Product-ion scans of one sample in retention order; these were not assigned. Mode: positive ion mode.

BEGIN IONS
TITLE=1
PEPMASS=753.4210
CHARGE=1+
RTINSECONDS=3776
735.744 100
392.364 98
393.384 84
612.627 53
364.315 41
697.709 39
736.518 30
362.313 27
734.811 24
365.348 24
361.362 23
696.676 23
480.427 17
390.441 15
717.705 14
295.329 10
555.743 9
341.368 8
389.358 8
368.429 8
690.784 8
384.471 7
694.623 7
693.849 7
640.723 7
453.371 6
707.444 6
663.575 6
304.344 6
577.709 6
695.673 6
415.446 6
708.850 6
710.807 6
529.405 6
479.541 6
END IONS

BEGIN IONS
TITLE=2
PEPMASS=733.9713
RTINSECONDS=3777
184.072 100
185.076 11
END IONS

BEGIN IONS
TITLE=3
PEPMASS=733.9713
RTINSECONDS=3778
184.048 100
715.674 16
592.669 8
716.721 5
675.601 4
185.128 3
687.741 3
673.551 3
697.884 3
677.517 3
END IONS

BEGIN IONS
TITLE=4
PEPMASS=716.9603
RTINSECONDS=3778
698.718 100
699.744 96
661.535 42
657.813 28
680.680 15
681.705 14
184.128 13
659.749 13
671.783 13
660.645 12
575.681 12
610.420 11
658.812 10
700.688 10
433.528 10
656.850 9
576.592 7
601.891 7
490.573 6
609.568 6
615.652 6
628.451 6
641.672 6
605.508 6
378.390 5
684.859 5
682.494 5
670.733 5
599.552 5
531.879 5
585.592 5
600.569 4
590.903 4
381.369 4
571.455 4
479.531 4
END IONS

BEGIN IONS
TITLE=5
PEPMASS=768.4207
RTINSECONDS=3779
627.560 100
750.759 22
184.052 22
712.566 14
392.320 10
749.737 7
711.591 6
709.631 5
378.325 5
391.347 4
751.620 4
725.698 3
377.384 3
420.441 2
364.327 2
END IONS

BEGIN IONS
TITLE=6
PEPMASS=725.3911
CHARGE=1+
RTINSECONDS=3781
351.422 100
708.436 58
339.991 22
707.786 13
706.484 4
350.413 3
END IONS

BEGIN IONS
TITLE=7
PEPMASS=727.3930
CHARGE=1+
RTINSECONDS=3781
351.328 100
710.429 77
353.296 54
352.411 52
709.568 31
342.053 26
340.048 13
341.082 9
708.554 4
711.037 2
265.215 2
END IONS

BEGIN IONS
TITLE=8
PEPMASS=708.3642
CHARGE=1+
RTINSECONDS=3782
184.072 100
551.326 36
607.389 26
185.076 18
495.264 15
186.077 9
351.290 7
352.295 7
339.323 6
546.172 4
255.117 4
524.864 4
571.495 4
255.908 4
596.705 4
513.383 4
391.313 4
547.564 3
139.076 3
557.054 3
525.984 3
170.993 3
END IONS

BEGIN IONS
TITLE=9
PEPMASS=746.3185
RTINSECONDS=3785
605.606 100
184.055 73
727.722 18
728.753 11
604.685 7
379.328 3
378.331 3
393.365 3
364.313 3
392.415 2
685.798 2
END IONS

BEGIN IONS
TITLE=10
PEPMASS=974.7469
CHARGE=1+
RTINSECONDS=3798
956.852 100
632.767 52
309.328 18
650.624 15
614.569 11
957.876 11
914.875 10
944.835 7
603.617 6
886.939 6
942.832 5
632.129 5
915.782 4
911.986 4
894.037 4
843.926 4
794.752 4
895.724 4
573.546 4
962.529 4
925.227 3
618.088 3
802.940 3
601.378 3
931.003 3
546.532 3
786.702 3
741.630 3
742.914 3
728.921 3
774.888 3
578.520 3
283.197 3
770.844 3
941.005 3
788.777 3
END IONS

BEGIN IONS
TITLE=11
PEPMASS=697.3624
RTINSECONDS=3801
311.279 100
641.491 87
323.311 83
679.691 80
680.391 80
678.773 48
340.005 23
312.270 22
305.255 20
661.707 11
309.368 8
640.591 7
310.300 7
322.675 5
585.524 5
639.841 5
624.688 4
660.761 4
669.646 4
566.712 4
599.676 4
209.230 4
637.564 3
568.592 3
636.713 3
638.563 3
557.465 3
443.118 3
665.682 3
580.704 3
625.646 2
652.739 2
623.519 2
386.453 2
324.322 2
622.554 2
END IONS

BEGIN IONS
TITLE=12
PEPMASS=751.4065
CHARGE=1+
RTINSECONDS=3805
734.426 100
340.020 13
377.432 10
695.667 10
371.085 9
373.077 9
372.078 6
732.900 6
580.332 6
608.334 5
622.286 5
594.204 5
538.268 5
650.301 5
664.529 4
184.111 4
636.318 4
364.248 4
566.374 4
678.380 3
390.364 3
391.284 3
552.082 3
524.351 3
510.274 3
692.789 2
365.314 2
694.729 2
496.134 2
END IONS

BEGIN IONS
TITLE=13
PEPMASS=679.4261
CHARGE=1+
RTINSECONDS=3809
623.359 100
567.342 24
661.678 10
662.626 3
621.981 3
566.728 3
511.310 2
660.709 2
624.328 2
END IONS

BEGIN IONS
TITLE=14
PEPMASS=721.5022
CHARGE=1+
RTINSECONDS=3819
184.069 100
703.698 78
686.795 46
704.710 43
702.747 41
665.607 24
663.821 19
660.716 17
661.717 15
185.023 12
676.666 10
685.723 9
689.766 9
580.628 9
658.795 8
668.744 8
646.769 6
675.779 6
662.668 6
659.825 6
634.682 5
645.444 5
674.679 5
435.397 5
644.573 4
437.384 4
647.739 4
688.664 4
685.042 4
451.329 3
579.779 3
482.519 3
604.748 3
609.438 3
561.725 3
633.522 3
END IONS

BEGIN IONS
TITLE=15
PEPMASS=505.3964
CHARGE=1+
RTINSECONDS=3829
487.573 100
488.472 15
109.105 10
137.117 8
193.229 7
469.491 7
407.434 6
365.444 5
123.161 5
351.419 5
111.151 4
295.346 4
153.181 4
207.258 3
420.972 3
253.072 3
429.405 2
211.149 2
459.475 2
281.329 2
END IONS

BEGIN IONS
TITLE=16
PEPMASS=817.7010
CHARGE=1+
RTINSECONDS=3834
184.049 100
799.763 33
185.052 27
186.074 10
632.752 4
END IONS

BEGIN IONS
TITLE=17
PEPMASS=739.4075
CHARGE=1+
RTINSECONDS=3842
365.336 100
722.196 58
347.349 31
339.980 22
615.623 8
370.414 7
720.720 7
614.669 6
683.621 3
593.628 3
264.289 2
608.717 2
606.646 2
337.363 2
619.678 2
END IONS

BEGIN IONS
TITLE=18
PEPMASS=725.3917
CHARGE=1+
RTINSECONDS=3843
351.347 100
708.361 60
707.716 29
333.354 26
339.997 24
706.769 21
669.561 12
705.866 4
364.379 3
350.139 3
365.352 3
538.511 2
362.447 2
END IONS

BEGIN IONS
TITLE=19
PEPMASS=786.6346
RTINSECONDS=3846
645.689 100
393.362 16
184.072 16
392.352 13
394.370 11
768.780 10
391.330 6
390.327 5
395.399 4
474.424 4
447.374 4
475.445 4
767.855 3
476.408 3
473.418 2
448.373 2
646.345 2
END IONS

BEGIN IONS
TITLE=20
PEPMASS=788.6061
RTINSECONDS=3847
184.049 100
647.693 57
603.586 42
770.820 11
646.716 10
769.822 6
645.696 5
185.134 3
619.708 2
393.361 2
394.425 2
END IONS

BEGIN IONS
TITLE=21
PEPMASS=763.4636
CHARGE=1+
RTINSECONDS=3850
407.420 100
389.396 42
746.376 40
322.006 22
184.064 11
621.607 4
622.666 3
744.964 3
406.356 3
578.675 2
408.042 2
END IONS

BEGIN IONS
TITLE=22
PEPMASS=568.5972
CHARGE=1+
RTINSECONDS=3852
568.599 100
296.330 13
268.271 10
267.267 8
269.273 3
550.591 3
300.325 3
522.558 3
312.325 3
300.288 2
282.278 2
382.402 1
254.283 1
282.314 1
298.309 1
508.544 1
297.333 1
END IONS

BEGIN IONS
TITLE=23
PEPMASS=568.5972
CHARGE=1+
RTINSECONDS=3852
568.593 100
268.287 14
267.323 13
312.369 6
550.650 6
296.358 5
300.366 4
301.364 2
269.273 2
522.626 2
551.604 1
549.607 1
282.344 1
506.692 1
240.295 1
508.523 1
END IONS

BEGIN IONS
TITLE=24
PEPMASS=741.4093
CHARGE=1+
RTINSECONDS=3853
723.773 100
365.404 90
724.383 57
468.402 53
367.410 43
347.399 21
722.799 20
467.331 19
341.054 16
342.056 11
624.770 11
551.875 10
552.496 9
340.063 8
678.783 8
667.332 7
371.398 7
440.264 6
475.382 6
566.664 6
629.657 6
454.485 6
610.630 5
722.090 5
685.649 5
683.607 5
639.771 5
419.424 4
616.778 4
277.287 4
481.485 4
529.386 4
453.775 4
561.592 4
504.420 4
705.811 3
END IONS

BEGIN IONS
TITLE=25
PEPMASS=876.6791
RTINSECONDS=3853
184.016 100
817.703 22
526.377 14
858.848 8
735.790 7
590.466 5
816.825 5
691.722 4
858.016 3
859.772 3
815.892 2
END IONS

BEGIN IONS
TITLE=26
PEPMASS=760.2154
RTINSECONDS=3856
184.072 100
281.050 26
149.044 17
299.060 17
417.033 17
221.083 15
341.016 14
283.047 13
355.068 12
343.014 11
282.050 11
415.035 11
359.027 9
357.066 9
301.057 9
431.084 8
300.061 7
361.024 7
342.016 7
225.042 7
416.035 7
147.065 7
356.068 6
429.086 5
360.027 5
223.078 4
430.088 4
619.596 4
239.094 4
505.104 3
222.084 3
207.031 3
151.041 3
368.323 2
367.320 2
END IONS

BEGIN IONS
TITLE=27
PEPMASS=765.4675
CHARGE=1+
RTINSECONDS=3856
407.458 100
409.413 89
748.515 70
408.445 57
389.440 46
747.763 41
391.421 33
390.449 26
324.100 22
321.991 20
580.597 13
323.026 10
709.631 10
619.639 9
746.953 8
641.690 6
667.660 6
746.241 5
410.086 3
508.210 3
506.115 3
283.195 3
507.101 3
284.083 3
492.502 3
579.662 3
510.181 2
708.739 2
184.145 2
706.701 2
END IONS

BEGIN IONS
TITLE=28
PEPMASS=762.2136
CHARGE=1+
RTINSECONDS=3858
184.072 100
283.047 15
149.044 13
343.013 11
185.076 11
281.050 11
301.057 9
282.050 8
417.033 8
361.025 8
357.065 8
299.060 8
221.083 8
223.080 6
300.061 6
342.016 5
225.042 5
418.033 5
341.016 5
151.041 5
147.065 4
344.015 4
419.031 4
222.084 4
359.030 4
284.047 4
227.038 3
355.069 3
356.068 3
345.010 3
362.024 3
360.027 3
346.972 3
285.043 3
239.093 3
416.036 2
END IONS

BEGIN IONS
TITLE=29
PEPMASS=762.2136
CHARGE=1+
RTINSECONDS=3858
507.056 100
620.625 82
505.125 81
283.031 78
184.062 68
506.124 63
431.099 54
281.034 53
282.029 50
621.698 40
504.209 34
284.021 34
433.063 32
432.066 30
577.558 24
745.029 23
343.049 21
430.111 18
285.057 18
299.091 14
357.030 13
429.133 13
301.060 12
503.075 12
300.030 10
743.793 9
359.078 9
185.110 7
355.137 7
342.014 7
619.650 7
344.066 7
418.075 7
340.934 7
345.117 7
358.119 6
END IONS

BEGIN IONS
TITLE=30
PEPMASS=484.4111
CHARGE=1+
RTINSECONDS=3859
484.412 100
232.168 14
465.519 1
356.388 1
END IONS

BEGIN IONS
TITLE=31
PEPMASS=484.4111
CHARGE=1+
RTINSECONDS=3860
232.200 100
465.558 25
466.540 20
467.482 20
233.221 19
END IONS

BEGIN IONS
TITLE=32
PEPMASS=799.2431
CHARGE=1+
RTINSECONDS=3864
739.614 100
657.597 88
184.034 80
781.726 79
658.653 54
740.684 37
780.770 30
741.735 14
615.755 13
763.679 11
643.736 9
185.077 7
738.643 7
378.292 6
421.348 6
626.591 5
782.589 5
755.796 5
616.719 5
516.352 4
515.442 4
725.701 4
614.838 4
390.340 4
711.695 3
617.588 3
406.443 3
710.734 3
764.777 3
613.446 3
404.376 3
618.741 3
753.955 3
619.765 3
762.554 3
743.857 3
END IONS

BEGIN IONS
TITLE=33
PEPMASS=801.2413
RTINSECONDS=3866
184.055 100
782.835 35
783.904 32
659.706 30
660.709 15
741.779 10
742.801 7
645.809 5
185.113 4
527.542 4
615.698 3
740.899 3
764.869 3
646.801 2
766.022 2
658.826 2
616.774 2
END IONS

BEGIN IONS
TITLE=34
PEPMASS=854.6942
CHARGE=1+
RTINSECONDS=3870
184.084 100
713.770 20
185.040 6
836.979 4
795.724 3
186.029 2
END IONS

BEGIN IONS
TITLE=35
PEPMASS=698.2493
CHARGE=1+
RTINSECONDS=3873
221.083 100
225.042 58
149.044 46
281.050 42
295.101 33
239.094 30
299.060 28
207.031 24
147.065 15
369.120 13
355.068 9
167.054 5
209.011 4
313.112 3
341.016 2
END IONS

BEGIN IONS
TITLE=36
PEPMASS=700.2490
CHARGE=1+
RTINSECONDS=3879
221.083 100
225.042 56
149.044 50
281.050 29
223.080 29
222.083 29
239.093 25
295.101 24
207.031 23
299.060 21
147.065 18
227.038 18
283.047 16
297.099 15
226.042 14
282.049 13
301.057 11
241.090 11
296.102 10
371.118 9
151.041 8
300.061 8
369.118 7
209.027 7
240.094 7
167.055 6
150.043 5
357.066 5
370.120 5
208.032 4
355.068 4
309.278 3
148.064 2
END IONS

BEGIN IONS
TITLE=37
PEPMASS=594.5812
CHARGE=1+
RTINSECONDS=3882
310.309 100
328.319 34
267.267 15
295.298 13
239.236 9
323.329 7
311.292 4
576.605 2
END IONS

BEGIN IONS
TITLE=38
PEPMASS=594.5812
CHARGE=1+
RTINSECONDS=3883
310.341 100
328.346 35
295.316 6
267.271 6
576.546 5
323.325 4
239.278 3
END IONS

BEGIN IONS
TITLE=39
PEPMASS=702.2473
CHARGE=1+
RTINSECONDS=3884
685.067 100
371.124 38
297.064 33
223.050 27
683.656 26
221.058 24
372.126 20
295.077 18
373.119 18
296.126 17
298.088 14
370.115 13
222.097 12
369.106 12
445.132 10
299.082 9
224.105 7
225.065 6
447.172 6
643.695 5
446.116 5
207.048 5
644.732 5
283.077 4
364.321 3
282.217 3
209.056 3
519.320 3
444.196 3
390.297 3
520.269 3
281.142 3
241.120 2
642.709 2
595.206 2
239.021 2
END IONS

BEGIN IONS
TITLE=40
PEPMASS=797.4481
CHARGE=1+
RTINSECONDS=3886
780.421 100
423.496 58
779.071 9
184.070 8
738.747 6
656.685 5
616.734 4
737.573 2
753.741 2
END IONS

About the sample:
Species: Homo sapiens
MS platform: LTQ Orbitrap Velos
Preparation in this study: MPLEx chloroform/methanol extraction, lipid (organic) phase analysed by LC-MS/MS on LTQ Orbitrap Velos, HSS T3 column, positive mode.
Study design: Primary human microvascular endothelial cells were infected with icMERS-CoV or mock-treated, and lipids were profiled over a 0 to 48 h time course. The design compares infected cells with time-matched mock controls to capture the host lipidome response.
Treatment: mock infection
Extract: MPLEx chloroform phase (lipids)
Material: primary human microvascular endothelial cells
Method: lipidomics, positive mode, HSS T3 column, LTQ Orbitrap Velos
Time: 24 h
Dataset: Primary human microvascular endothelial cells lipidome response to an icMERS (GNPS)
